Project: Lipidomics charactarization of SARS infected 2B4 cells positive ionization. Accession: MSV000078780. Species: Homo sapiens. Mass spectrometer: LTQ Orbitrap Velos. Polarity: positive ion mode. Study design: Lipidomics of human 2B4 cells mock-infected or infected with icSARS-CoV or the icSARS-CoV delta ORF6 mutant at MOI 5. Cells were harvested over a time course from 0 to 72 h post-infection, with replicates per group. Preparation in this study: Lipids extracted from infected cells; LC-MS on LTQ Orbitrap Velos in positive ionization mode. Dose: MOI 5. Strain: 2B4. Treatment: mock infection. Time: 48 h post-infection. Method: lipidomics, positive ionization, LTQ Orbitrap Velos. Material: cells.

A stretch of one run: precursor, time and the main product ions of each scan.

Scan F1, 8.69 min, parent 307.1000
strong (>30%): 289.1221 251.0724 237.0948
medium (5-30%): 290.1763 279.1431 277.2020 275.1708 271.1758 265.1242 263.2103 261.1802 249.1732 247.1186 233.1498 225.0838 121.0402
weak (<5%): 232.2195 219.1767 205.1933 195.2025 193.1504 177.1136

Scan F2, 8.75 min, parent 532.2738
strong (>30%): 515.2600 497.2883
medium (5-30%): 514.3666 504.2128 459.1810 453.3249 441.1866 415.3122 413.2159
weak (<5%): 523.1209 515.9302 513.2779 501.2554 496.5048 486.2813 471.3490 418.1780 412.1539 411.1188 397.1598 303.1839

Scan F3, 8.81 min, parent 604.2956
strong (>30%): 587.2908 569.2839 513.2115
medium (5-30%): 586.3891 543.2788 531.1572 525.2672 485.1862 469.2274 467.1963 265.2113
weak (<5%): 595.8569 587.9655 497.2719 487.2022 375.1495 319.2298 273.1177

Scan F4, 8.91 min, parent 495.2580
strong (>30%): 477.2443 395.2167
medium (5-30%): 478.2322 453.8017 439.2174 377.2029 347.2335 327.1367 277.1626 271.0808 221.0566
weak (<5%): 486.0638 471.9415 465.2543 460.3190 459.2182 451.2835 449.1895 435.0961 401.1182 395.8965 219.0582

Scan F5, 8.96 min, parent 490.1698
strong (>30%): 473.2049 472.1936 396.2484 132.9883 119.0272
medium (5-30%): 481.3271 473.9303 455.1982 446.9460 444.1682 431.1873 427.1837 416.2194 413.2286 340.1499 295.1464 281.1604 265.0981 245.9506 204.9870 148.9717 135.0190

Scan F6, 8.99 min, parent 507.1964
strong (>30%): 490.2195 427.1885
medium (5-30%): 489.3243 488.5102 477.2903 472.2244
weak (<5%): 498.6613 497.7216 471.3312 461.3332 451.1747 447.3312 445.2314 293.1984

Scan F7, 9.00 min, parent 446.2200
strong (>30%): 429.1691
medium (5-30%): 430.0712 428.2454 411.0350 335.0739 235.0544
weak (<5%): 427.2603

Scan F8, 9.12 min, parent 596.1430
strong (>30%): 579.3365 578.3091 503.1281
medium (5-30%): 587.4102 577.4127 566.1595 561.3597 560.3669 553.2365 536.3076 533.5639 504.0869 502.2527 483.2703 482.1328 462.2613 461.2139
weak (<5%): 586.5922 552.4135 547.4551 539.0032 496.2533

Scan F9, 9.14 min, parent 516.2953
strong (>30%): 499.2646 498.3595 481.2219
medium (5-30%): 507.9584 507.3289 506.6751 497.4756 486.2595 480.4316 474.9164 470.2817 460.2777 459.3280 456.2075 455.2985 453.2062 429.1883 410.3156 409.3204 397.2651 375.3205 355.2768

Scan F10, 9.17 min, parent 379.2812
strong (>30%): 309.1652 265.1267
medium (5-30%): 362.1399 361.1540 349.2403 333.2149 303.2020
weak (<5%): 351.1630 343.2045 323.1034 309.7744 233.1237

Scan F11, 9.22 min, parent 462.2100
strong (>30%): 445.1906
medium (5-30%): 444.2417 431.2605 427.2123
weak (<5%): 453.8969 418.3389 417.2913 416.1863 406.2590 402.0189 379.9987 311.0834

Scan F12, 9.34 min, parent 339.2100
strong (>30%): 339.2055 269.1273
medium (5-30%): 303.3044 245.0365
weak (<5%): 322.3182 321.3148 304.3078 303.2285 149.1324 135.1167 128.1069 123.1167 121.1011 114.0913 111.1168 109.1011 97.1012 95.0855

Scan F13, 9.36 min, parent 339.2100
strong (>30%): 321.2563 269.1322
medium (5-30%): 322.2982 304.2914 303.2715 293.1289
weak (<5%): 311.1631 283.1883 282.3318 279.2171 268.2733 265.2864 254.2014 240.2376 226.2173 198.2454 149.1113 135.0538

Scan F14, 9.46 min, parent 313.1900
strong (>30%): 295.1550 257.1504
medium (5-30%): 293.1801 256.1346 239.1058
weak (<5%): 238.1098

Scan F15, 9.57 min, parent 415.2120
strong (>30%): 397.2222 119.0593
medium (5-30%): 379.1992 313.1135 295.1036 279.1093 277.0677 203.0896 133.0159 127.0167
weak (<5%): 398.1661 387.0963 369.1754 345.1147 321.1227 299.1323 265.1745 247.1317 223.1191 195.1247 91.0533

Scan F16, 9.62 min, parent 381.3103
strong (>30%): 364.2592 363.3041 346.2710
medium (5-30%): 347.2374 329.2486 328.2668 311.2341
weak (<5%): 364.9310 220.1471

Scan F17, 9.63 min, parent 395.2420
strong (>30%): 339.1513 277.1368 221.0777
medium (5-30%): 377.2085 347.1969 295.1473 203.0588 201.0292
weak (<5%): 378.2111 365.2030 349.1890 261.1313 239.0764 235.1415 175.0688 101.0547 85.0413 83.0604

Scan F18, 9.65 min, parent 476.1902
strong (>30%): 459.2694 458.2441 430.2371 420.2173 399.1542 279.0791 267.1587 119.0303
medium (5-30%): 441.2620 419.2657 413.1721 400.1270 382.1915 356.0436 297.1144 251.1159 250.1590 238.0195 180.0716 135.0490 133.0488
weak (<5%): 364.1432

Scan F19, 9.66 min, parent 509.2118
strong (>30%): 509.2115 453.1722 424.1699
medium (5-30%): 431.1933 409.1480 326.8543 184.0736 135.0798 133.0645 120.0884 119.0854
weak (<5%): 483.8201 461.1995 419.8795 397.1583 351.9600 320.9105 291.1630 180.9586 156.1400 107.0490 95.0865

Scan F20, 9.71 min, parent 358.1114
strong (>30%): 340.1124 312.0988 295.0969
medium (5-30%): 341.1230 339.2189 323.1592 294.1097 277.0696 269.0798 191.0761 148.9960
weak (<5%): 342.0263 322.1795 313.1736 311.3241 302.0925 259.1420 235.2042 213.0254 193.9823 147.0433 128.9850

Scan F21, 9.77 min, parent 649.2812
strong (>30%): 632.2974 631.3706 614.1827 588.2516 576.1572 558.1650 532.2053 530.1591 514.2047 512.1884
medium (5-30%): 630.5648 570.2438 420.0703
weak (<5%): 619.3611 603.3231 593.3674 589.4125 573.2034 557.5142 535.0269 488.2681 476.1455

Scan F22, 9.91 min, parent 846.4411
strong (>30%): 661.6340 432.1721 415.1693
medium (5-30%): 829.3757 828.4801 827.7333 790.1958 586.5541 459.2977
weak (<5%): 817.2110 811.4421 765.4106 755.3880 732.3423 706.5167 705.0472 693.3168 677.3239 563.5980 557.5304 507.4052 339.1735

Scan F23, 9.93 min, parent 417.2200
strong (>30%): 120.0887 119.0854
medium (5-30%): 121.0920

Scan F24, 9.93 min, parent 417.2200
strong (>30%): 120.0224 119.0291
medium (5-30%): 297.0627 296.0828 295.1624 279.0491 278.0640 126.9641 121.0135
weak (<5%): 399.1720 281.1134 280.1516 277.1238 249.0906 248.0272 133.9700 132.9805 127.9741 91.0098

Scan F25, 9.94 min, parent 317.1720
strong (>30%): 299.1380 271.1212
medium (5-30%): 289.1565 281.1357 279.1581 261.0847
weak (<5%): 300.1181 298.2589 275.1420 257.1846 253.2449 211.1522

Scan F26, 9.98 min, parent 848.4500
strong (>30%): 831.5277 830.3227 813.5143 785.4853 767.3002 663.5875 415.2646
medium (5-30%): 820.7390 803.4758 778.3129 749.4592 747.6959 685.3614 662.6495 649.8184 633.0933 593.8298 473.2271 434.3264 432.3712 417.3546 416.2398

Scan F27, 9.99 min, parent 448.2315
strong (>30%): 431.2151
medium (5-30%): 439.1590 430.2317 413.1977 309.1160 239.1165
weak (<5%): 439.8525 432.1140 429.2525 334.1369

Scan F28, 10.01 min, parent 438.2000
strong (>30%): 421.2453 420.2585 419.3363 235.0351
medium (5-30%): 410.2419 403.2292 402.2465 392.1744 391.1763 382.1758 367.1742 349.2785 302.9905 228.1320 227.1508 210.1132
weak (<5%): 395.3103 393.2386 381.1342 368.2348 364.1919 211.0762

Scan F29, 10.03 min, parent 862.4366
strong (>30%): 845.5427 844.4162 827.4461 677.6606
medium (5-30%): 834.2160 830.3038 826.4482 818.3463 816.4592 802.5992 800.6400 791.5663 783.5808 771.2708 743.7018 651.6270 610.4390 602.5779 563.1550 537.5909 479.4410 453.1511

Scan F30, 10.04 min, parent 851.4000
strong (>30%): 437.1785
medium (5-30%): 834.3869 833.5471 832.8544 816.3898 652.6260
weak (<5%): 815.3691 808.4604 807.5200 805.2955 795.4418 752.5215 717.3445 686.4186 666.5819 665.6152 635.2590 583.3557 453.2711 438.0920 421.2123

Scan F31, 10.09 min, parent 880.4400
strong (>30%): 845.4885 665.2529
medium (5-30%): 863.4183 862.3439 827.5884 711.5607 665.9150 450.2085
weak (<5%): 852.4053 844.7629 836.9703 835.1040 834.4139 809.6080 807.3546 800.5439 780.2585 740.3740 635.3241 537.3087 536.4879 453.2040

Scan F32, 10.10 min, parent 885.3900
strong (>30%): 455.1615 454.1940 453.1942
medium (5-30%): 867.5185 625.5012 282.9971
weak (<5%): 868.5213 866.6021 850.5532 624.5683 603.4403

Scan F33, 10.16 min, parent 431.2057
strong (>30%): 413.1774 297.0950 135.0289
medium (5-30%): 281.1193 280.1769 279.1093 119.0451
weak (<5%): 414.1001 343.1311 321.0133 311.2230 133.0673

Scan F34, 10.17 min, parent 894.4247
strong (>30%): 877.3257 876.3675 859.5056
medium (5-30%): 862.4178 854.3251 849.6221 848.4843 846.6967 834.6497 818.1830 803.5483 780.4435 777.2202 760.3955 758.3696 742.4666 698.5436 681.5527 612.5878 464.2291 453.4028 283.0645

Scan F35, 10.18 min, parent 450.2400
strong (>30%): 433.2323 432.3855
medium (5-30%): 431.2283 415.2405 394.1510 383.2284 299.1193
weak (<5%): 441.0853 414.2876 404.1881 393.0420 379.2523 316.2096 298.1357

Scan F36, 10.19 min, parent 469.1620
strong (>30%): 319.1094
medium (5-30%): 451.2398 321.0900
weak (<5%): 452.2724 450.2889 409.1953 395.1328 132.9560

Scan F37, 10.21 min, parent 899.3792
strong (>30%): 882.6238 881.4045 601.1774 453.2815
medium (5-30%): 869.7582 864.3579 863.6077 855.6385 836.3596 785.5033 781.5154 749.4995 693.0487 619.3102 615.1677 603.3417 541.3151 487.1711 469.2048 413.3121 395.2556 368.2532

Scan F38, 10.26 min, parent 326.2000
strong (>30%): 309.1204 291.0842 207.0767
medium (5-30%): 308.2721 263.1441 253.0517 225.0789 165.0494
weak (<5%): 307.1747 281.2117 280.1903 269.1055 265.1218 195.0311 179.0472 177.0203

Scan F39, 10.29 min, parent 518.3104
strong (>30%): 501.2440 500.4039 483.3458
medium (5-30%): 499.3698 472.4024 462.3099 297.0806
weak (<5%): 510.0833 509.3245 501.9887 488.2498 487.4184 465.3122 455.3022 445.2453 442.3624 431.2729 430.2781 424.1529 407.1465 279.1136 253.2070

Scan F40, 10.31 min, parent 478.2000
strong (>30%): 461.2567 460.2223 432.2108 120.0371 119.0471
medium (5-30%): 459.3537 443.3739 431.2964 430.2009 422.2078 415.2231 358.1214 357.1270 281.1116 280.0827 269.1136 268.1112 253.1090 252.1612 251.1161 133.0070 121.0366

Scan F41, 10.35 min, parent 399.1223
strong (>30%): 381.2148 297.1546 119.0371
medium (5-30%): 382.1995 371.2505 369.1639 363.2223 353.2733 343.1388 329.1391 299.1385 293.2106 285.1219 284.1114 249.0883 213.0288 195.0481 187.1022 133.0206
weak (<5%): 361.2845 339.2288 263.1526

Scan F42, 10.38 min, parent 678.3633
strong (>30%): 661.4497
medium (5-30%): 660.4670 493.2814 184.0528
weak (<5%): 662.3419 643.4559 632.4349

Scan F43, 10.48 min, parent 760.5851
strong (>30%): 184.0038
medium (5-30%): 743.4214 742.3824 725.3633 606.5775 575.5847
weak (<5%): 625.4166 184.8337

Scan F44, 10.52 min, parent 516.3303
strong (>30%): 499.3082
medium (5-30%): 498.2742 486.2555 481.2804 470.2746 460.2110 416.1558 415.1823 375.1772 138.0006
weak (<5%): 500.3580 497.3705 485.3411 480.4242 459.3372 456.3055 455.3238 440.2535 382.1595 373.1508 321.1560 293.1848

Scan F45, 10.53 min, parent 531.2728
strong (>30%): 411.1297 397.1741 307.0791 243.0510 235.0919 133.0021 119.0343
medium (5-30%): 279.0803 261.0525 247.0677 237.1332 217.0470
weak (<5%): 513.2684 411.7378 295.0625 277.0641 245.0518 229.0645 199.0654 187.0222 157.0203 151.0074

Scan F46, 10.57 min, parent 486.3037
strong (>30%): 469.2886 468.3068 451.2929 360.2653
medium (5-30%): 450.3125 442.3479 440.2768 426.1361 423.2469 413.2870 410.2509 397.2851 359.1516 336.2638 292.2224 250.2248 249.2044 238.2440 237.0923 177.2194
weak (<5%): 412.3202 338.2057

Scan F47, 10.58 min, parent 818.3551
strong (>30%): 113.0595
medium (5-30%): 201.1117 184.0737 173.0958 111.0435
weak (<5%): 621.7122 614.5504 577.0633 559.9152 458.0689 355.2815 335.9850 329.1532 305.1526 258.8281 251.0579 237.0035 183.7757 183.1016 171.8972 129.0534 123.0258

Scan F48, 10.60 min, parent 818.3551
strong (>30%): 801.4858 783.3450
medium (5-30%): 800.5389 765.4098 729.4145 671.4019 653.3270 633.6566 421.2917
weak (<5%): 799.8516 758.6606 711.3585 704.6287 571.2122 404.2029 403.2314

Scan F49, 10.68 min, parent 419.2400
strong (>30%): 401.2166 121.0417 120.0294 119.0373
medium (5-30%): 402.2663 400.2430 363.1577 299.0783 298.0921 297.1011 296.0844 283.0873 281.0536 280.0731 279.0861 126.9998 122.0180
weak (<5%): 345.1607 134.0094 133.0239 128.9608 127.9727

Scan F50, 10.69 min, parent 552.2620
strong (>30%): 534.2623 137.9634
medium (5-30%): 543.5303 535.2969 517.2767 516.3176 418.1407 415.1874 119.9735
weak (<5%): 535.9716 489.2422 479.2227 423.1912 417.1895 411.3208 256.1104

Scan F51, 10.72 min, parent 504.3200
strong (>30%): 487.3027
medium (5-30%): 486.3285 469.2271 415.1808
weak (<5%): 495.4428 459.3206 458.2259 448.3228 430.1757 417.2926 416.1939 363.2120

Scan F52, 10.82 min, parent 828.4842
strong (>30%): 629.5950
medium (5-30%): 811.5419 810.5598 809.7943 793.4282 772.5082 741.5715 643.6211 628.5798 627.5496 414.3818 413.2625
weak (<5%): 820.1028 814.4200 775.4635 765.4707 755.5797 737.4180 730.5797 719.3893 693.4663 412.3457

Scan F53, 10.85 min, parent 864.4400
strong (>30%): 847.5637 846.4988 829.4650 679.5852 653.6395
medium (5-30%): 836.9686 834.4995 828.3616 820.5731 818.4332 808.6084 788.5024 786.7989 777.5513 775.1978 763.6356 755.2999 728.4630 720.6118 673.7297 462.2314 445.0154

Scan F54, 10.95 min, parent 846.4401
strong (>30%): 432.2407 415.1525
medium (5-30%): 829.4448 828.3489 811.4467 735.0250 661.8612 632.6083 624.2806 616.4655 437.2790
weak (<5%): 816.4477 736.0248 671.4396 582.3496 579.6646 535.3301 415.7930 413.9876 340.3194 295.1639 243.1344

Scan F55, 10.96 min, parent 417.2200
strong (>30%): 120.0887 119.0853
medium (5-30%): 121.0920

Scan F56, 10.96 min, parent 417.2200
strong (>30%): 120.0586 119.0553
medium (5-30%): 297.0938 296.1251 279.0969 127.0168 121.0358
weak (<5%): 399.2708 295.1673 281.1031 280.1731 278.1586 277.1275 249.0779 248.1582 134.0311 133.0160 128.0046 91.0634

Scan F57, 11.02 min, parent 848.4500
strong (>30%): 831.3651 830.4382 813.4708 807.2280 747.6127 649.5530 584.1195 433.8795 432.4595 417.2071 416.2789 415.3474 383.0880
medium (5-30%): 829.7116 828.6405 819.3400 792.3705 777.5212 761.3941 757.3683 735.3687 628.1744

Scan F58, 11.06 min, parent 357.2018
strong (>30%): 266.0636 213.0579 195.0688 184.0744
medium (5-30%): 340.1854 339.1907 322.1396 284.0852 241.0623 238.0918 223.0490 167.0699 133.0776 126.0376 119.0419
weak (<5%): 321.2325 311.2208 301.1151 240.1749 225.1304 185.0921 177.0518

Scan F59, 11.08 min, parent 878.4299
strong (>30%): 861.5173 860.4802 825.6130 744.5145 742.5177 692.4839 577.5400 448.2179
medium (5-30%): 862.1857 843.6175 833.4882 820.3604 802.3166 793.7531 788.2690 743.4209 709.4921 693.7368 654.3323 631.3823 514.9798 437.2757

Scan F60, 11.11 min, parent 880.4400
strong (>30%): 863.5640 862.5817 845.5945 793.6604
medium (5-30%): 854.3835 853.3219 834.6274 824.5707 817.4326 808.4622 807.7034 805.4410 804.5826 795.4703 786.6907 774.4739 765.8958 719.1125 695.4661 629.4171 593.3953 466.2998

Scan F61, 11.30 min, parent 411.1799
strong (>30%): 393.2491 277.1038 261.0899 243.0616 133.0090
medium (5-30%): 394.2668 392.3279 375.2726 365.2366 263.0775 215.0637 213.0479 197.0417 119.0454 111.0072
weak (<5%): 376.2628 357.2956 355.1234 347.2009 283.1237 221.0764 135.0027

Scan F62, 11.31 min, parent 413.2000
strong (>30%): 396.2714 395.2229 279.0963 119.0619
medium (5-30%): 367.2148 357.1490 339.1502 277.0369 263.1069 261.0992 245.0792 227.0753 215.0690 199.0887 173.0590 133.0257 129.0065
weak (<5%): 394.3352 378.3486 377.2722 145.0364 111.0350

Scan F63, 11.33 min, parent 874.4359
strong (>30%): 857.4969 856.5804 741.3990 740.3674 689.5961
medium (5-30%): 842.3566 839.4688 830.7030 821.4949 787.4952 783.4487 776.2609 760.5472 738.6869 723.4203 681.2982 675.2875 614.6667 569.3137 559.3074 553.4857 282.9911
